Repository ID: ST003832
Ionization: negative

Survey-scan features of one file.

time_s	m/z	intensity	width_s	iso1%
201	411.043	3.6e4	14	-
201	168.050	3.4e4	17	-
202	189.004	4.4e5	29	-
202	87.009	2.8e5	49	-
202	212.057	1.7e5	29	-
202	145.009	6.9e4	27	-
202	111.056	6.2e4	26	-
202	137.036	3.5e4	35	-
202	157.012	3.5e4	14	-
203	316.068	4.2e4	33	-
204	145.020	5.6e4	12	-
204	129.014	4.2e4	9	-
205	135.057	6.6e4	36	-
205	203.016	6.5e4	18	-
205	192.067	4.9e4	14	-
205	145.060	4.4e4	32	-
205	183.013	4.1e4	27	-
205	465.051	3.9e4	20	-
207	325.005	5.5e4	23	-
207	129.024	4.0e4	11	-
208	133.014	3.5e5	14	-
208	228.052	1.7e5	32	-
208	359.044	5.9e4	14	-
208	228.997	3.8e4	24	-
208	130.015	3.7e4	17	-
210	203.002	9.2e4	20	-
211	223.035	6.0e4	15	-
211	220.179	3.5e4	16	-
214	145.051	5.3e4	46	-
214	169.015	4.9e4	92	-
214	334.079	3.7e4	9	-
215	236.005	1.5e5	30	-
215	275.041	1.2e5	41	-
216	133.014	3.8e5	60	-
216	268.047	3.5e5	28	12
216	385.064	2.6e5	30	-
216	469.115	1.8e5	3	-
216	975.216	1.0e5	72	33
216	185.010	5.5e4	24	-
216	125.900	4.9e4	8	-
216	974.218	4.8e4	30	-
216	266.999	4.1e4	27	-
217	135.945	2.2e5	163	-
217	507.117	1.2e5	44	-
217	199.025	5.3e4	40	-
217	113.036	5.1e4	45	-
219	132.868	5.5e4	10	-
219	155.072	5.5e4	25	-
219	289.102	5.2e4	18	-
219	125.900	3.6e4	9	-
222	83.014	3.5e5	86	-
222	321.064	1.6e5	33	-
222	942.193	7.2e4	37	-
222	293.069	5.8e4	31	-
222	320.068	4.3e4	24	-
222	683.114	3.6e4	27	-
225	115.040	1.2e5	64	-
225	129.031	9.5e4	39	-
225	478.102	7.7e4	91	-
225	351.058	7.4e4	28	10
225	491.084	6.6e4	42	33
225	337.042	4.7e4	18	-
225	145.020	4.5e4	15	-
225	160.025	3.9e4	9	-
225	127.077	3.8e4	12	-
225	109.041	3.6e4	15	-
226	447.058	3.5e4	22	-
226	347.027	3.4e5	52	16
226	469.115	2.8e5	7	16
226	208.986	1.5e5	33	-
226	245.031	1.4e5	26	-
226	153.067	7.1e4	49	-
226	213.186	5.6e4	56	-
226	152.036	5.1e4	67	-
226	129.014	4.9e4	30	-
226	129.025	3.8e4	15	-
228	459.057	1.3e5	30	-
228	261.026	7.9e4	25	-
228	164.029	3.5e4	22	-
229	469.375	3.9e4	10	-
229	468.829	4.8e4	7	-
229	458.061	3.9e4	21	-
230	349.059	4.3e5	3	-
230	335.080	3.5e5	3	12
230	393.085	6.3e4	12	-
230	365.091	3.7e4	9	-
232	957.247	7.5e4	13	-
232	145.009	4.3e4	10	-
233	469.057	3.5e4	45	-
234	809.165	7.1e4	36	-
234	155.083	6.3e4	31	-
234	955.248	6.2e4	28	-
234	309.047	4.3e4	22	-
234	468.836	4.3e4	9	-
235	998.273	6.1e4	33	-
235	163.062	3.8e4	6	-
236	394.966	4.5e4	34	-
237	960.204	1.9e5	31	-
237	469.067	1.3e5	48	-
237	956.245	1.3e5	37	-
237	469.074	1.2e5	15	-
237	163.015	7.4e4	19	-
237	145.010	6.8e4	9	-
237	195.041	6.6e4	24	-
237	979.259	5.4e4	31	-
237	836.166	5.4e4	22	-
237	261.062	4.7e4	29	-
237	225.052	4.5e4	15	-
237	363.051	4.3e4	39	-
238	961.201	3.9e5	39	39
238	748.148	2.5e5	25	-
238	854.176	2.3e5	30	-
238	943.190	1.6e5	37	38
238	997.271	1.5e5	34	-
238	837.163	1.3e5	19	35
238	891.243	1.1e5	24	-
238	996.273	7.2e4	30	-
238	977.172	6.7e4	37	-
238	263.058	6.4e4	33	-
238	890.245	4.7e4	21	-
238	808.167	4.6e4	27	-
238	871.145	4.3e4	15	-
238	506.121	3.8e4	34	-
239	573.077	1.0e5	33	-
239	555.066	3.9e4	38	-
240	73.030	2.3e5	7	-
240	572.080	5.1e4	36	-
241	179.055	1.6e5	31	-
241	224.044	3.9e4	13	-
243	154.999	3.8e5	39	-
243	469.115	3.4e5	12	-
243	467.121	3.4e5	73	-
243	713.125	1.8e5	28	-
243	141.067	1.8e5	25	-
243	278.024	1.4e5	29	-
243	134.061	8.6e4	27	-
243	506.104	5.6e4	22	-
243	117.277	4.0e4	43	-
244	215.068	1.7e5	31	-
244	469.137	1.4e5	52	-
244	156.031	6.1e4	63	-
244	468.836	5.7e4	5	-
244	102.976	5.1e4	30	-
244	469.147	4.8e4	39	-
244	606.098	3.9e4	13	-
244	125.036	3.6e4	13	-
244	96.009	3.5e4	6	-
244	451.124	3.5e4	58	-
245	505.101	2.5e5	49	-
245	325.185	3.6e4	15	-
246	219.015	2.6e5	25	-
246	142.999	2.4e5	31	-
246	105.008	9.0e4	28	-
246	103.007	6.2e4	12	-
246	712.128	5.1e4	10	-
246	279.025	4.0e4	12	-
246	224.057	3.8e4	6	-
247	453.095	1.9e5	46	-
247	714.128	6.6e4	16	-
247	103.999	5.0e4	10	-
247	103.031	4.9e4	27	-
247	468.825	4.8e4	6	-
247	885.556	4.7e4	13	-
248	607.095	1.1e5	23	34
248	157.015	8.5e4	39	-
248	495.097	5.5e4	31	-
248	477.102	5.3e4	25	-
248	153.991	4.9e4	13	-
248	695.115	4.0e4	27	-
250	655.137	7.1e4	26	46
250	406.069	4.9e5	30	-
250	177.041	3.0e5	43	-
250	376.058	2.1e5	34	-
250	418.068	1.0e5	43	-
250	462.070	9.6e4	20	-
250	117.015	9.6e4	7	-
250	221.019	7.3e4	9	-
250	103.000	7.2e4	13	-
250	293.069	7.1e4	16	-
250	200.003	6.8e4	22	-
250	404.053	6.2e4	39	-
250	450.107	6.0e4	27	-
250	788.550	5.8e4	30	-
250	350.063	5.4e4	4	-
250	376.043	5.4e4	27	-
250	213.186	5.3e4	7	-
250	256.047	5.0e4	4	-
250	320.068	4.8e4	4	-
250	86.025	4.6e4	34	-
250	378.037	4.5e4	18	-
250	461.074	3.7e4	7	-
250	637.127	3.6e4	22	-
250	379.058	3.5e4	6	-
251	83.014	2.4e5	15	-
251	77.013	1.6e5	33	-
251	504.105	8.8e4	23	-
251	420.070	4.1e4	13	-
253	227.020	1.0e5	10	-
253	117.024	7.1e4	7	-
253	185.082	4.6e4	10	-
253	116.007	3.5e4	6	-
254	405.049	2.3e5	61	-
254	243.081	6.7e4	13	-
254	260.034	5.2e4	16	-
254	175.042	5.0e4	12	-
254	291.036	4.1e4	13	-
254	109.041	3.7e4	6	-
254	336.083	3.7e4	28	-
256	699.129	8.4e4	28	-
256	313.038	4.8e5	36	-
256	375.038	3.6e5	32	-
256	553.085	3.2e5	28	-
256	243.051	2.2e5	30	16
256	433.025	1.6e5	40	9
256	312.041	1.4e5	34	-
256	117.015	1.3e5	10	-
256	89.022	1.2e5	7	-
256	115.071	1.0e5	16	-
256	552.089	9.0e4	18	-
256	409.028	6.7e4	21	-
256	479.068	5.7e4	4	-
256	521.096	4.3e4	6	-
256	238.979	3.7e4	21	-
257	87.009	2.9e5	19	-
257	432.057	4.6e4	4	-
257	654.141	4.0e4	31	-
259	467.086	4.1e5	28	14
259	335.080	2.7e5	32	-
259	517.064	1.8e5	31	-
259	381.021	9.3e4	15	-
259	169.015	8.0e4	43	-
259	314.041	7.9e4	13	-
259	659.115	7.0e4	22	-
259	202.012	6.5e4	27	-
259	116.987	6.3e4	6	-
259	265.148	4.6e4	6	-
259	205.160	3.9e4	21	-
259	468.839	3.4e4	12	-
260	477.053	3.2e5	33	-
260	117.015	1.8e5	13	-
260	74.001	1.5e5	40	-
260	117.053	1.0e5	15	-
260	613.111	6.5e4	15	-
260	221.117	6.0e4	9	-
260	113.036	5.5e4	24	-
260	86.025	4.7e4	7	-
260	406.054	4.3e4	10	-
262	83.014	2.9e5	9	-
262	306.088	1.3e5	24	-
262	681.098	1.2e5	19	-
262	466.089	9.3e4	30	-
262	554.091	8.1e4	22	-
262	142.051	6.4e4	28	-
262	113.024	6.1e4	27	-
262	766.545	5.8e4	10	-
262	792.545	4.5e4	9	-
262	217.016	4.4e4	10	-
262	575.070	4.3e4	25	-
262	126.020	4.3e4	7	-
262	277.145	4.1e4	4	-
262	449.038	3.5e4	9	-
263	303.054	9.8e4	21	-
263	418.032	6.3e4	28	-
263	419.064	3.7e5	46	-
263	419.028	2.7e5	23	-
263	162.013	1.5e5	36	-
263	510.082	1.2e5	40	-
263	565.088	1.1e5	33	-
263	374.042	1.1e5	17	-
263	288.045	1.0e5	36	-
263	89.002	9.7e4	7	-
263	413.047	8.9e4	16	-
263	175.042	7.7e4	31	-
263	334.084	7.6e4	25	-
263	438.043	7.2e4	12	-
263	392.065	7.1e4	40	-
263	176.029	6.7e4	44	-
263	366.058	6.7e4	19	-
263	83.025	6.4e4	18	-
263	381.086	6.3e4	31	-
263	403.034	5.2e4	10	-
263	132.930	4.8e4	6	-
263	929.169	4.8e4	9	-
263	516.069	4.2e4	24	-
263	307.113	3.5e4	3	-
265	152.981	8.0e4	56	-
265	151.004	7.1e4	18	-
265	382.035	6.9e4	24	-
265	171.067	5.4e4	13	-
265	275.058	4.7e4	19	-
265	112.999	4.7e4	10	-
265	264.161	4.0e4	6	-
265	597.077	3.8e4	27	-
265	252.023	3.6e4	4	-
266	307.085	3.9e5	37	15
266	87.009	3.7e5	9	-
266	445.074	2.8e5	42	-
266	261.043	1.1e5	24	-
266	378.058	1.0e5	40	34
266	900.179	7.3e4	58	-
266	219.107	7.2e4	49	-
266	478.056	6.5e4	30	-
266	698.132	5.8e4	28	-
266	837.124	4.6e4	9	-
266	213.186	4.4e4	7	-
266	228.052	4.1e4	6	-
266	480.082	3.7e4	28	-
266	422.076	3.6e4	6	-
266	320.068	3.5e4	10	-
268	388.021	2.0e5	34	-
268	469.118	1.6e5	26	-
268	254.031	6.2e4	9	-
268	188.996	5.6e4	6	-
268	467.053	4.6e4	45	-
268	441.051	3.6e4	3	-
269	437.040	3.6e5	37	-
269	378.073	1.3e5	38	-
269	436.042	7.1e4	27	-
269	420.033	5.1e4	22	-
269	451.030	4.6e4	15	-
269	300.988	3.5e4	12	-
269	394.053	1.5e5	46	-
269	210.987	1.3e5	50	-
269	116.986	1.1e5	7	-
269	320.956	4.3e4	19	-
269	450.801	3.6e4	15	-
269	566.091	3.5e4	13	-
271	243.013	1.7e5	42	-
271	901.177	1.3e5	66	-
271	182.991	1.3e5	49	-
271	91.029	1.3e5	44	-
271	170.092	1.0e5	22	-
271	154.088	7.3e4	82	-
271	329.013	6.7e4	24	-
271	156.076	5.3e4	19	-
271	391.022	3.6e4	22	-
271	434.028	3.4e4	10	-
272	334.019	9.3e4	35	-
272	89.047	9.9e4	12	-
272	599.093	7.8e4	34	-
272	481.101	5.9e4	42	-
272	344.068	5.2e4	46	-
272	435.095	3.8e4	46	-
273	439.079	8.5e4	16	-
273	443.037	3.4e4	16	-
274	83.014	3.7e5	12	-
274	87.009	3.7e5	43	-
274	173.096	2.1e5	25	-
274	423.048	1.4e5	31	-
274	117.015	1.4e5	19	-
274	117.015	1.2e5	4	-
274	165.075	1.1e5	27	-
274	432.119	1.1e5	61	-
274	117.053	9.8e4	13	-
274	518.068	5.1e4	25	-
274	242.031	4.2e4	6	-
275	406.032	5.6e4	26	-
275	361.040	6.5e4	47	-
275	472.041	4.2e4	13	-
277	335.063	7.7e4	39	-
277	137.036	7.0e4	39	-
277	848.608	6.5e4	15	-
277	221.042	5.9e4	4	-
277	160.025	3.6e4	6	-
278	549.090	1.3e5	31	-
278	487.054	1.2e5	48	-
278	473.037	1.1e5	40	-
278	116.986	8.9e4	12	-
278	89.002	8.8e4	18	-
278	677.048	5.2e4	42	-
278	388.970	4.9e4	28	-
278	257.030	4.9e4	3	-
278	425.075	4.8e4	39	-
278	548.093	4.5e4	7	-
278	639.107	4.1e4	39	-
278	564.091	3.4e4	9	-
279	481.024	1.1e5	48	-
280	130.051	1.2e5	57	-
280	213.186	6.7e4	25	-
280	128.981	3.6e4	19	-
281	110.025	1.8e5	102	-
281	795.149	7.7e4	55	-
281	446.076	5.5e4	40	-
281	84.046	5.2e4	16	-
281	156.031	4.8e4	10	-
281	621.076	4.7e4	42	-
281	132.930	4.5e4	16	-
281	250.057	4.3e4	27	-
282	439.055	3.5e4	31	-
283	381.032	4.4e5	47	-
283	392.053	3.3e5	43	-
283	436.055	3.0e5	40	-
283	223.035	2.5e5	37	-
283	259.066	2.4e5	33	-
283	407.029	2.0e5	27	-
283	72.993	2.0e5	99	-
283	420.060	1.9e5	12	-
283	466.054	1.4e5	46	-
283	436.092	1.4e5	39	-
283	348.063	1.1e5	9	-
